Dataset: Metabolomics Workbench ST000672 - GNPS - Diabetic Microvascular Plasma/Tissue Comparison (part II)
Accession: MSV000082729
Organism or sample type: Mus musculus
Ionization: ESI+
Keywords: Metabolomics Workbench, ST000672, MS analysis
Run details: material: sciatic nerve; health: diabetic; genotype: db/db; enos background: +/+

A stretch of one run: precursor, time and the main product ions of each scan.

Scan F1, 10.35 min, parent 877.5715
| Peak m/z | norm. int. |
| :--- | :--- |
| 874.9861 | 4 |
| 860.7643 | 24 |
| 606.5391 | 10 |
| 605.5396 | 12 |
| 604.5273 | 72 |
| 603.5238 | 85 |
| 602.5195 | 44 |
| 601.5141 | 9 |
| 580.5253 | 45 |
| 579.5227 | 66 |
| 578.5142 | 100 |
| 577.5083 | 96 |
| 576.5037 | 52 |
| 575.4998 | 14 |

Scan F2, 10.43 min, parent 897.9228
| Peak m/z | norm. int. |
| :--- | :--- |
| 880.7425 | 60 |
| 602.5196 | 22 |
| 601.5204 | 16 |
| 600.5060 | 100 |
| 599.5004 | 50 |
| 598.4891 | 26 |
| 597.4890 | 8 |
| 597.4688 | 5 |
| 184.0742 | 5 |

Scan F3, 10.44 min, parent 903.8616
| Peak m/z | norm. int. |
| :--- | :--- |
| 886.7856 | 22 |
| 606.5452 | 21 |
| 605.5424 | 22 |
| 604.5345 | 100 |
| 603.5303 | 76 |
| 602.5198 | 25 |
| 601.5141 | 12 |

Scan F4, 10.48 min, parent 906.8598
| Peak m/z | norm. int. |
| :--- | :--- |
| 889.7914 | 10 |
| 624.5038 | 5 |
| 608.5581 | 4 |
| 607.5461 | 70 |
| 606.5412 | 100 |
| 605.5400 | 90 |
| 604.5333 | 34 |
| 603.5267 | 10 |
| 74.0978 | 5 |

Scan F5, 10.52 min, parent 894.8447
| Peak m/z | norm. int. |
| :--- | :--- |
| 894.8372 | 100 |
| 835.6231 | 8 |
| 835.5906 | 5 |
| 834.7712 | 3 |
| 807.5665 | 1 |
| 711.6066 | 2 |
| 603.5311 | 2 |
| 597.4861 | 8 |
| 591.5290 | 3 |
| 591.5015 | 1 |
| 579.5397 | 2 |
| 578.5366 | 5 |
| 578.5120 | 10 |
| 577.5320 | 7 |
| 577.5038 | 3 |
| 552.5302 | 1 |
| 552.4973 | 4 |
| 551.4996 | 2 |
| 550.4785 | 1 |
| 549.5400 | 2 |
| 184.0717 | 1 |
| 146.9821 | 1 |
| 88.1118 | 11 |
| 59.0639 | 1 |

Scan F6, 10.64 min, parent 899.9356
| Peak m/z | norm. int. |
| :--- | :--- |
| 882.7590 | 49 |
| 864.7540 | 4 |
| 604.5351 | 8 |
| 603.5302 | 6 |
| 602.5196 | 100 |
| 601.5147 | 55 |
| 600.5040 | 72 |
| 599.4988 | 35 |

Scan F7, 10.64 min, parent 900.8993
| Peak m/z | norm. int. |
| :--- | :--- |
| 883.7708 | 19 |
| 603.5316 | 61 |
| 601.5166 | 100 |
| 599.5019 | 6 |
| 184.0732 | 4 |

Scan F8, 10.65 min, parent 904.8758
| Peak m/z | norm. int. |
| :--- | :--- |
| 901.9323 | 4 |
| 887.7955 | 24 |
| 631.5623 | 12 |
| 607.5541 | 37 |
| 606.5530 | 35 |
| 605.5413 | 100 |
| 604.5351 | 82 |
| 603.5288 | 76 |
| 602.5211 | 39 |
| 601.5180 | 13 |
| 577.5165 | 10 |

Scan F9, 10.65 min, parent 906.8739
| Peak m/z | norm. int. |
| :--- | :--- |
| 889.8010 | 11 |
| 633.5674 | 8 |
| 632.5615 | 7 |
| 609.5594 | 7 |
| 608.5557 | 10 |
| 607.5524 | 95 |
| 606.5477 | 100 |
| 605.5404 | 89 |
| 604.5344 | 57 |
| 603.5289 | 20 |
| 579.5194 | 7 |
| 578.5164 | 8 |

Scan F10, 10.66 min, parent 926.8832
| Peak m/z | norm. int. |
| :--- | :--- |
| 909.7850 | 67 |
| 891.7802 | 6 |
| 653.5491 | 5 |
| 631.5577 | 5 |
| 629.5456 | 64 |
| 627.5325 | 100 |
| 625.5156 | 25 |
| 605.5450 | 75 |
| 603.5340 | 44 |
| 601.5156 | 30 |
| 599.4980 | 25 |
| 579.5307 | 7 |
| 341.3052 | 5 |
| 339.2900 | 8 |
| 287.2379 | 5 |
| 269.2257 | 4 |

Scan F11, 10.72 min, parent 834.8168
| Peak m/z | norm. int. |
| :--- | :--- |
| 817.7590 | 11 |
| 577.5192 | 6 |
| 575.5014 | 26 |
| 563.5343 | 16 |
| 561.5214 | 75 |
| 537.5214 | 100 |
| 535.5029 | 19 |

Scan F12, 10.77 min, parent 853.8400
| Peak m/z | norm. int. |
| :--- | :--- |
| 580.5362 | 100 |
| 579.5301 | 54 |
| 578.5204 | 5 |
| 552.5064 | 49 |
| 551.5027 | 25 |

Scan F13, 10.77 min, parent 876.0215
| Peak m/z | norm. int. |
| :--- | :--- |
| 858.7592 | 19 |
| 604.5346 | 22 |
| 603.5316 | 12 |
| 602.5198 | 91 |
| 601.5164 | 39 |
| 578.5195 | 70 |
| 577.5161 | 38 |
| 576.5048 | 100 |
| 575.5008 | 55 |

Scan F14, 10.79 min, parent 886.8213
| Peak m/z | norm. int. |
| :--- | :--- |
| 869.7856 | 37 |
| 613.5543 | 4 |
| 604.5361 | 4 |
| 603.5292 | 9 |
| 601.5165 | 39 |
| 599.5007 | 15 |
| 591.5651 | 8 |
| 589.5444 | 100 |
| 587.5265 | 80 |
| 563.5394 | 8 |
| 537.5184 | 5 |
| 184.0730 | 41 |

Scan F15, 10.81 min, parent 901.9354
| Peak m/z | norm. int. |
| :--- | :--- |
| 884.7746 | 24 |
| 604.5359 | 59 |
| 603.5330 | 33 |
| 602.5208 | 100 |
| 601.5176 | 58 |
| 600.5061 | 5 |

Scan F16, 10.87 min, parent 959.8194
| Peak m/z | norm. int. |
| :--- | :--- |
| 956.8000 | 5 |
| 942.8434 | 30 |
| 872.7042 | 100 |
| 844.6731 | 4 |
| 686.6125 | 7 |
| 662.6053 | 28 |
| 661.6020 | 27 |
| 660.5941 | 85 |
| 659.5894 | 47 |
| 658.5824 | 15 |
| 657.5764 | 5 |
| 633.5645 | 5 |
| 632.5615 | 21 |
| 631.5568 | 15 |
| 630.5536 | 7 |
| 605.5433 | 4 |
| 604.5327 | 32 |
| 603.5269 | 29 |
| 602.5159 | 17 |
| 601.5116 | 10 |
| 576.5030 | 6 |
| 575.4937 | 4 |
| 184.0727 | 6 |
| 102.1284 | 32 |

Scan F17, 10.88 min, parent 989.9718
| Peak m/z | norm. int. |
| :--- | :--- |
| 986.7518 | 5 |
| 907.7656 | 9 |
| 902.7435 | 7 |
| 103.1318 | 11 |
| 102.1287 | 100 |
| 89.1164 | 9 |
| 88.1134 | 97 |

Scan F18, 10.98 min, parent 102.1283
| Peak m/z | norm. int. |
| :--- | :--- |
| 102.1293 | 100 |
| 74.0986 | 9 |
| 72.0836 | 2 |
| 60.0844 | 42 |
| 60.0478 | 32 |
| 58.0684 | 12 |

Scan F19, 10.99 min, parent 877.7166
| Peak m/z | norm. int. |
| :--- | :--- |
| 860.7740 | 8 |
| 604.5357 | 76 |
| 603.5312 | 43 |
| 580.5328 | 8 |
| 579.5269 | 6 |
| 578.5197 | 100 |
| 577.5161 | 69 |
| 576.5048 | 13 |
| 575.4996 | 6 |

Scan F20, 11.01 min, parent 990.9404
| Peak m/z | norm. int. |
| :--- | :--- |
| 990.9304 | 100 |
| 908.7711 | 1 |
| 102.1291 | 25 |

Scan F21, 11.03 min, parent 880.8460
| Peak m/z | norm. int. |
| :--- | :--- |
| 624.5016 | 4 |
| 607.5576 | 76 |
| 606.5480 | 34 |
| 605.5399 | 17 |
| 598.4870 | 5 |
| 581.5384 | 37 |
| 580.5317 | 43 |
| 579.5285 | 100 |
| 578.5212 | 41 |
| 577.5163 | 12 |
| 551.5037 | 4 |

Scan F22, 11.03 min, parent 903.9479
| Peak m/z | norm. int. |
| :--- | :--- |
| 886.7888 | 15 |
| 606.5493 | 22 |
| 605.5470 | 13 |
| 604.5347 | 100 |
| 603.5311 | 71 |
| 602.5206 | 25 |
| 601.5172 | 12 |

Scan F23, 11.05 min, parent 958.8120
| Peak m/z | norm. int. |
| :--- | :--- |
| 955.7964 | 4 |
| 941.8483 | 23 |
| 687.6255 | 9 |
| 685.6097 | 35 |
| 661.6092 | 76 |
| 659.5932 | 100 |
| 657.5783 | 17 |
| 631.5631 | 23 |
| 629.5472 | 10 |
| 603.5317 | 44 |
| 601.5165 | 61 |
| 577.5179 | 4 |
| 575.5010 | 31 |

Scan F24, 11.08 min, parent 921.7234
| Peak m/z | norm. int. |
| :--- | :--- |
| 921.7222 | 34 |
| 918.9150 | 5 |
| 904.8361 | 4 |
| 648.5977 | 64 |
| 647.5952 | 27 |
| 634.5822 | 12 |
| 633.5795 | 6 |
| 622.5833 | 100 |
| 621.5789 | 57 |
| 620.5683 | 95 |
| 619.5626 | 51 |
| 608.5672 | 5 |
| 606.5515 | 81 |
| 605.5476 | 46 |
| 594.5524 | 4 |
| 592.5363 | 10 |
| 591.5345 | 5 |
| 578.5210 | 48 |
| 577.5172 | 31 |
| 88.1129 | 10 |

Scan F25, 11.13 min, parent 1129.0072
| Peak m/z | norm. int. |
| :--- | :--- |
| 1129.0070 | 100 |
| 1111.9786 | 4 |
| 857.7546 | 3 |
| 855.7410 | 52 |
| 837.7354 | 3 |
| 831.7418 | 5 |
| 829.7211 | 11 |
| 603.5330 | 6 |
| 601.5161 | 9 |
| 599.5016 | 11 |
| 577.5184 | 14 |
| 575.5027 | 22 |
| 573.4868 | 15 |
| 551.5022 | 2 |

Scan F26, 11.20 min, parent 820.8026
| Peak m/z | norm. int. |
| :--- | :--- |
| 820.7993 | 77 |
| 577.5208 | 6 |
| 575.5875 | 4 |
| 575.5039 | 66 |
| 561.5652 | 6 |
| 549.5799 | 4 |
| 549.5547 | 17 |
| 549.4830 | 66 |
| 547.5369 | 44 |
| 547.4690 | 100 |
| 523.4710 | 45 |
| 521.5251 | 38 |
| 521.4539 | 17 |

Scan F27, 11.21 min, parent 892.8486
| Peak m/z | norm. int. |
| :--- | :--- |
| 833.5978 | 5 |
| 619.5677 | 43 |
| 618.5865 | 4 |
| 618.5555 | 8 |
| 605.5430 | 56 |
| 604.5368 | 20 |
| 603.5239 | 7 |
| 595.5899 | 15 |
| 594.5884 | 11 |
| 593.5464 | 100 |
| 592.5374 | 39 |
| 591.5330 | 47 |
| 579.5250 | 10 |
| 578.5259 | 5 |
| 577.5182 | 31 |
| 576.5035 | 6 |

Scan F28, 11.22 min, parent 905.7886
| Peak m/z | norm. int. |
| :--- | :--- |
| 888.8026 | 7 |
| 632.5643 | 8 |
| 623.4940 | 4 |
| 608.5602 | 5 |
| 607.5562 | 5 |
| 606.5497 | 100 |
| 605.5452 | 67 |
| 604.5353 | 65 |
| 603.5320 | 35 |
| 578.5201 | 6 |

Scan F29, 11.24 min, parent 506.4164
| Peak m/z | norm. int. |
| :--- | :--- |
| 506.4173 | 20 |
| 116.1442 | 100 |
| 88.1133 | 13 |

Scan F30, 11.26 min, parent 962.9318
| Peak m/z | norm. int. |
| :--- | :--- |
| 945.8721 | 7 |
| 691.6473 | 9 |
| 690.6475 | 6 |
| 689.6327 | 28 |
| 688.6258 | 19 |
| 687.6241 | 4 |
| 665.6296 | 13 |
| 664.6268 | 12 |
| 663.6174 | 100 |
| 662.6141 | 82 |
| 661.6080 | 32 |
| 660.5945 | 10 |
| 633.5759 | 5 |
| 607.5567 | 5 |
| 606.5477 | 5 |
| 605.5401 | 41 |
| 604.5349 | 41 |
| 603.5316 | 14 |
| 579.5217 | 10 |
| 578.5162 | 14 |
| 577.5085 | 17 |
| 576.5020 | 16 |
| 575.5040 | 6 |
| 102.1280 | 5 |
